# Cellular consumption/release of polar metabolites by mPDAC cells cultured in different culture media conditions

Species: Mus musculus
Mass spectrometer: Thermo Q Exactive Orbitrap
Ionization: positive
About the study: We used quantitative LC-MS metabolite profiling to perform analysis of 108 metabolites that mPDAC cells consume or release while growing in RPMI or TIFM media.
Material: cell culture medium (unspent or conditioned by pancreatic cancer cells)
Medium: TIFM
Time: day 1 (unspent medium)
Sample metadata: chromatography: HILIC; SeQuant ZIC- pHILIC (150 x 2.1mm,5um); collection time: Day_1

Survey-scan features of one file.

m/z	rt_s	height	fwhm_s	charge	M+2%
526.433	786	4.2e4	47	-	-
256.783	786	4.0e4	31	-	-
190.050	787	7.7e4	16	-	-
133.139	787	6.8e4	26	-	-
283.166	787	5.6e4	17	-	-
138.129	787	5.5e4	23	-	-
141.066	787	5.1e4	86	-	-
469.814	787	4.4e4	34	-	-
222.149	787	4.2e4	10	-	-
120.104	788	5.7e5	10	-	-
139.112	788	2.1e5	20	-	-
416.216	788	5.5e4	34	-	-
175.054	788	5.2e4	24	-	-
246.134	788	4.2e4	34	-	-
171.138	788	4.1e4	37	-	-
218.212	788	4.0e4	37	-	-
128.082	788	3.9e4	11	-	-
298.220	789	1.6e5	19	-	-
159.497	789	9.8e4	10	-	-
424.051	789	7.8e4	7	-	-
149.060	789	4.8e4	46	-	-
163.076	789	4.6e4	47	-	-
174.128	789	3.9e4	11	-	-
187.108	790	5.9e4	20	-	-
189.135	790	4.9e4	14	-	-
392.289	790	4.7e4	11	-	-
165.068	790	4.4e4	49	-	-
314.180	790	4.0e4	7	-	-
133.081	792	1.8e5	5	-	-
168.102	792	4.1e4	29	-	-
438.150	793	1.6e5	11	-	-
164.931	793	1.4e5	56	-	-
189.149	793	5.1e4	18	-	-
239.150	793	4.9e4	41	-	-
144.604	793	4.6e4	11	-	-
137.984	793	4.5e4	51	-	-
460.133	793	4.1e4	7	-	-
190.958	793	4.0e4	67	-	-
523.456	793	4.0e4	31	-	-
753.775	793	4.0e4	12	-	-
144.102	794	3.1e5	19	-	-
424.004	794	9.4e4	14	-	-
297.218	794	6.0e4	61	-	-
183.975	794	5.6e4	50	-	-
100.087	794	4.4e4	69	-	-
182.118	795	4.7e4	60	-	-
164.137	795	4.1e4	56	-	-
142.949	796	1.2e5	76	-	-
157.074	796	4.1e4	38	-	-
140.082	796	3.9e4	62	-	-
133.093	798	2.7e5	11	-	-
196.159	798	2.1e5	22	-	-
229.132	798	5.6e4	17	-	-
188.445	798	4.2e4	11	-	-
142.098	798	3.9e4	34	-	-
220.926	799	7.2e4	57	-	-
392.289	799	5.3e4	10	-	-
482.168	799	4.3e4	12	-	-
212.165	799	4.1e4	92	-	-
211.170	799	3.9e4	35	-	-
153.108	800	1.0e5	13	-	-
228.233	800	4.3e4	65	-	-
186.113	801	4.5e4	49	-	-
135.077	801	4.0e4	21	-	-
865.320	801	3.9e4	12	-	-
136.049	802	6.8e4	48	-	-
164.113	802	5.8e4	21	-	-
82.048	802	3.7e4	53	-	-
161.129	804	5.9e4	22	-	-
85.051	805	5.7e4	16	-	-
168.153	806	1.5e5	16	-	-
131.082	806	5.3e4	60	-	-
186.945	806	4.9e4	47	-	-
278.249	806	4.3e4	29	-	-
103.956	806	4.0e4	33	-	-
264.175	807	3.9e4	13	-	-
320.215	809	1.5e5	51	-	-
159.077	809	4.9e4	70	-	-
79.990	809	4.9e4	81	-	-
212.106	810	6.2e4	15	-	-
216.124	810	4.0e4	45	-	-
277.096	812	3.8e4	46	-	-
119.082	812	3.7e4	70	-	-
212.088	815	6.5e4	15	-	-
302.148	816	8.3e4	75	-	-
262.125	819	7.8e4	30	-	-
147.081	823	5.7e4	60	-	-
342.203	823	4.0e4	45	-	-
138.058	826	5.5e4	11	-	-
261.122	827	4.5e5	50	-	-
116.071	828	6.0e5	16	-	-
316.189	829	8.0e4	73	-	-
250.179	829	4.6e4	74	-	-
100.076	830	4.1e4	70	-	-
118.082	830	4.0e4	16	-	-
180.087	832	4.5e4	53	-	-
396.917	832	4.2e4	34	-	-
104.074	835	5.6e4	50	-	-
360.325	837	5.4e4	53	-	-
638.021	837	3.9e4	12	-	-
83.061	838	8.8e5	7	-	-
131.090	838	5.8e5	6	-	-
138.059	838	6.0e4	21	-	-
106.046	838	4.8e4	79	-	-
159.502	839	6.8e4	18	-	-
147.107	840	2.2e5	8	-	-
86.060	840	1.8e5	41	-	-
188.445	840	4.3e4	17	-	-
202.108	840	4.0e4	39	-	-
147.129	841	1.5e5	5	-	-
149.117	841	1.2e5	11	-	-
147.105	841	1.1e5	16	-	-
147.095	841	9.2e4	5	-	-
424.007	841	9.0e4	10	-	-
147.098	841	8.5e4	7	-	-
130.101	841	6.4e4	14	-	-
638.006	841	5.4e4	21	-	-
469.017	841	4.1e4	13	-	-
130.072	841	4.1e4	18	-	-
198.002	841	4.0e4	31	-	-
231.070	843	1.4e5	19	-	-
130.083	843	1.1e5	22	-	-
160.181	843	7.4e4	29	-	-
191.103	843	6.0e4	18	-	-
147.125	843	5.7e4	18	-	-
266.080	843	4.0e4	11	-	-
169.095	844	1.7e5	16	-	-
364.222	844	7.6e4	12	-	-
212.088	844	7.4e4	21	-	-
196.081	844	6.5e4	23	-	-
153.128	844	5.2e4	14	-	-
189.098	844	5.0e4	35	-	-
359.165	844	5.0e4	11	-	-
268.105	844	4.6e4	80	-	-
227.140	844	3.8e4	27	-	-
249.068	844	3.8e4	17	-	-
191.077	845	3.5e5	18	1	-
152.130	845	3.1e5	19	-	-
135.123	845	7.1e4	18	-	-
235.081	845	4.6e4	29	-	-
481.017	845	4.5e4	8	-	-
174.128	845	4.2e4	28	-	-
129.103	846	8.0e5	21	-	-
358.201	846	4.2e5	13	1	-
84.081	846	4.1e5	19	-	-
148.110	846	2.6e5	17	-	-
135.103	846	6.6e4	12	-	-
251.136	846	5.8e4	14	-	-
154.130	846	5.6e4	21	-	-
197.097	846	5.3e4	19	-	-
184.134	846	5.3e4	25	-	-
315.159	846	4.8e4	24	-	-
297.042	846	4.6e4	19	-	-
167.716	846	4.1e4	17	-	-
168.069	846	3.9e4	31	-	-
149.060	846	3.7e4	23	-	-
212.106	847	1.0e5	19	-	-
161.097	847	1.0e5	64	-	-
250.052	847	6.2e4	16	-	-
424.053	847	6.1e4	8	-	-
363.047	847	5.8e4	18	-	-
89.098	847	5.3e4	17	-	-
440.386	847	4.4e4	39	-	-
212.082	847	4.1e4	22	-	-
151.087	847	3.9e4	58	-	-
215.095	849	6.6e4	17	-	-
225.091	849	4.9e4	21	-	-
155.138	849	3.9e4	17	-	-
74.024	849	3.9e4	10	-	-
138.067	849	3.9e4	71	-	-
236.074	849	3.7e4	21	-	-
266.135	850	9.2e4	34	-	-
102.092	850	4.7e4	29	-	-
131.084	850	4.4e4	13	-	-
214.181	850	4.1e4	21	-	-
227.176	850	3.8e4	27	-	-
236.114	851	4.1e4	25	-	-
122.082	851	3.7e4	71	-	-
405.201	853	6.3e4	70	-	-
104.074	855	4.6e4	6	-	-
360.324	855	4.1e4	18	-	-
335.159	856	4.8e4	65	-	-
111.056	856	3.9e4	15	-	-
193.095	858	5.2e4	57	-	-
262.125	858	5.1e4	17	-	-
164.137	858	3.7e4	15	-	-
105.043	859	8.0e5	16	-	-
74.079	863	1.3e5	7	-	-
322.911	863	8.3e4	87	-	-
293.223	863	6.2e4	17	-	-
181.203	863	4.7e4	6	-	-
522.873	863	4.3e4	7	-	-
165.068	863	3.8e4	23	-	-
240.171	864	6.3e4	6	-	-
383.218	864	5.8e4	8	-	-
274.937	864	4.7e4	11	-	-
370.235	864	3.8e4	7	-	-
181.104	865	1.0e5	6	-	-
135.077	865	5.4e4	14	-	-
166.087	865	3.8e4	16	-	-
274.995	867	7.7e4	28	-	-
238.200	867	7.1e4	17	-	-
252.145	867	6.2e4	10	-	-
142.123	867	4.7e4	11	-	-
374.904	868	6.8e4	17	-	-
154.087	868	5.9e4	6	-	-
264.160	868	5.6e4	13	-	-
273.961	868	5.4e4	60	-	-
256.166	869	7.3e5	402	-	-
164.067	869	3.3e5	309	-	-
418.895	869	1.0e5	13	-	-
335.049	869	7.8e4	6	-	-
131.163	869	6.8e4	34	-	-
137.984	869	5.8e4	6	-	-
186.945	869	5.8e4	27	-	-
141.668	869	3.8e4	7	-	-
375.938	870	6.5e4	25	-	-
318.301	870	5.4e4	113	-	-
92.071	870	4.5e4	17	-	-
360.180	870	4.2e4	8	-	-
76.031	871	1.1e5	7	-	-
300.203	871	8.2e4	10	-	-
115.618	871	6.2e4	27	-	-
71.510	871	3.8e4	7	-	-
109.254	871	3.8e4	11	-	-
173.117	873	9.6e4	12	-	-
109.809	873	6.8e4	16	-	-
294.207	873	6.0e4	17	-	-
81.207	873	5.3e4	29	-	-
181.076	874	2.1e5	20	-	-
181.037	874	1.2e5	12	-	-
213.095	874	8.9e4	13	-	-
160.181	874	8.3e4	11	-	-
144.157	874	8.0e4	20	-	-
134.111	874	7.6e4	7	-	-
245.197	874	7.6e4	13	-	-
264.964	874	7.1e4	23	-	-
297.961	874	6.8e4	18	-	-
86.032	874	5.2e4	12	-	-
94.340	874	4.5e4	12	-	-
392.228	875	1.9e5	14	-	-
335.024	875	1.5e5	8	-	-
181.192	875	1.2e5	23	-	-
138.051	875	9.7e4	5	-	-
136.097	875	8.9e4	10	-	-
98.002	875	8.2e4	25	-	-
165.625	875	8.1e4	25	-	-
301.952	875	8.0e4	12	-	-
85.212	875	7.5e4	16	-	-
98.802	875	7.5e4	18	-	-
128.709	875	7.4e4	18	-	-
98.830	875	6.9e4	10	-	-
97.533	875	6.4e4	14	-	-
586.854	875	6.4e4	12	-	-
78.775	875	5.7e4	19	-	-
179.133	876	4.6e5	25	-	-
129.066	876	2.0e5	13	-	-
159.499	876	1.6e5	14	-	-
865.322	876	1.3e5	21	-	-
336.327	876	1.0e5	13	-	-
250.890	876	9.9e4	21	-	-
184.731	876	9.3e4	19	-	-
205.905	876	8.9e4	6	-	-
92.482	876	8.8e4	23	-	-
384.584	876	8.0e4	30	-	-
158.611	876	7.3e4	20	-	-
130.864	876	7.3e4	23	-	-
112.087	876	6.4e4	16	-	-
88.810	876	5.6e4	25	-	-
70.637	876	5.4e4	26	-	-
73.611	876	5.0e4	13	-	-
75.070	877	1.3e5	12	-	-
188.450	877	1.0e5	10	-	-
133.073	877	9.6e4	21	-	-
350.413	877	9.4e4	21	-	-
411.564	877	8.2e4	8	-	-
81.562	877	7.0e4	26	-	-
90.042	877	6.9e4	24	-	-
79.115	877	6.6e4	29	-	-
119.329	877	6.5e4	26	-	-
103.912	877	6.2e4	20	-	-
82.647	877	6.0e4	13	-	-
71.804	877	4.8e4	12	-	-
225.104	879	2.7e5	23	-	-
159.444	879	1.2e5	24	-	-
155.107	879	1.2e5	29	-	-
106.972	879	7.4e4	25	-	-
146.713	879	6.8e4	23	-	-
301.949	879	6.7e4	6	-	-
72.699	879	6.3e4	23	-	-
102.889	879	6.1e4	18	-	-
80.151	879	5.7e4	16	-	-
98.952	879	5.3e4	11	-	-
74.244	879	4.4e4	20	-	-
203.121	880	5.3e5	19	-	-
181.125	880	4.0e5	18	-	-
121.088	880	4.0e5	19	-	-
181.104	880	3.2e5	16	-	-
163.129	880	2.5e5	17	-	-
424.007	880	2.1e5	14	-	-
136.146	880	1.2e5	18	-	-
523.464	880	1.2e5	24	-	-
168.776	880	1.1e5	20	-	-
256.782	880	1.0e5	29	-	-
138.058	880	9.4e4	13	-	-
330.203	880	7.8e4	30	-	-
541.367	880	7.2e4	17	-	-
395.815	880	6.9e4	18	-	-
107.608	880	6.0e4	31	-	-
94.785	880	5.9e4	27	-	-
125.920	880	4.9e4	33	-	-
74.079	881	8.6e5	20	-	-
181.162	881	7.0e5	17	-	-
181.157	881	3.4e5	23	-	-
259.117	881	2.8e5	23	-	-
424.002	881	1.7e5	20	-	-
159.560	881	1.2e5	13	-	-
865.304	881	1.1e5	21	-	-
586.863	881	1.0e5	20	-	-
356.372	881	1.0e5	17	-	-
192.272	881	8.4e4	18	-	-
98.825	881	7.7e4	18	-	-
162.562	881	7.5e4	30	-	-
149.338	881	7.2e4	27	-	-
608.140	881	6.9e4	11	-	-
506.433	881	6.8e4	23	-	-
90.458	881	6.4e4	19	-	-
93.019	881	5.8e4	18	-	-
133.820	881	5.7e4	14	-	-
152.032	881	5.6e4	11	-	-
74.540	881	5.2e4	11	-	-
109.253	881	4.7e4	10	-	-
159.503	882	2.3e5	8	-	-
638.023	882	1.5e5	14	-	-
188.445	882	1.1e5	21	-	-
176.117	882	1.0e5	23	-	-
350.419	882	1.0e5	31	-	-
294.447	882	9.3e4	23	-	-
216.327	882	8.7e4	26	-	-
174.113	882	8.4e4	17	-	-
232.650	882	8.1e4	24	-	-
119.963	882	8.1e4	27	-	-
287.220	882	8.0e4	21	-	-
163.109	882	7.6e4	7	-	-
437.019	882	7.3e4	18	-	-
104.427	882	7.0e4	23	-	-
155.740	882	7.0e4	17	-	-
108.151	882	6.8e4	30	-	-
118.089	882	6.8e4	10	-	-
86.420	882	6.4e4	11	-	-
360.180	882	6.3e4	18	-	-
78.099	882	5.8e4	26	-	-
74.852	882	5.6e4	24	-	-
99.431	882	5.5e4	36	-	-
111.505	882	5.4e4	12	-	-
181.119	883	5.7e5	14	-	-
95.061	883	1.3e5	19	-	-
662.516	883	1.2e5	20	-	-
90.092	883	1.2e5	44	-	-
159.563	883	9.2e4	16	-	-
221.040	883	9.0e4	13	-	-
158.093	883	8.4e4	17	-	-
152.945	883	6.9e4	27	-	-
121.901	883	6.9e4	16	-	-
74.240	883	6.1e4	14	-	-
88.777	883	6.0e4	8	-	-
109.809	883	5.9e4	22	-	-
96.145	885	5.6e4	14	-	-
75.486	885	4.7e4	12	-	-
163.133	886	4.4e5	339	-	-
181.175	886	3.6e5	18	-	-
335.054	886	8.5e4	6	-	-
688.073	886	7.2e4	14	-	-
76.094	886	5.1e4	11	-	-
181.102	887	2.0e5	16	-	-
115.985	887	7.6e4	10	-	-
329.141	887	7.2e4	23	-	-
301.951	887	6.7e4	8	-	-
131.082	887	5.7e4	20	-	-
85.199	887	4.9e4	12	-	-
115.975	887	4.2e4	12	-	-
181.109	888	2.7e5	24	-	-
181.206	888	8.7e4	16	-	-
137.985	888	6.4e4	8	-	-
137.993	888	6.0e4	8	-	-
388.256	888	5.9e4	16	-	-
85.182	888	5.3e4	6	-	-
463.645	888	4.2e4	12	-	-
159.504	889	1.5e5	8	-	-
117.451	889	4.0e4	14	-	-
181.111	891	2.6e5	13	-	-
159.446	891	8.4e4	18	-	-
340.638	891	4.8e4	6	-	-
167.031	891	4.4e4	11	-	-
159.506	892	1.3e5	8	-	-
163.129	892	1.2e5	10	-	-
424.063	892	1.1e5	7	-	-
161.096	892	9.3e4	23	-	-
173.118	892	9.0e4	14	-	-
245.196	892	7.4e4	16	-	-
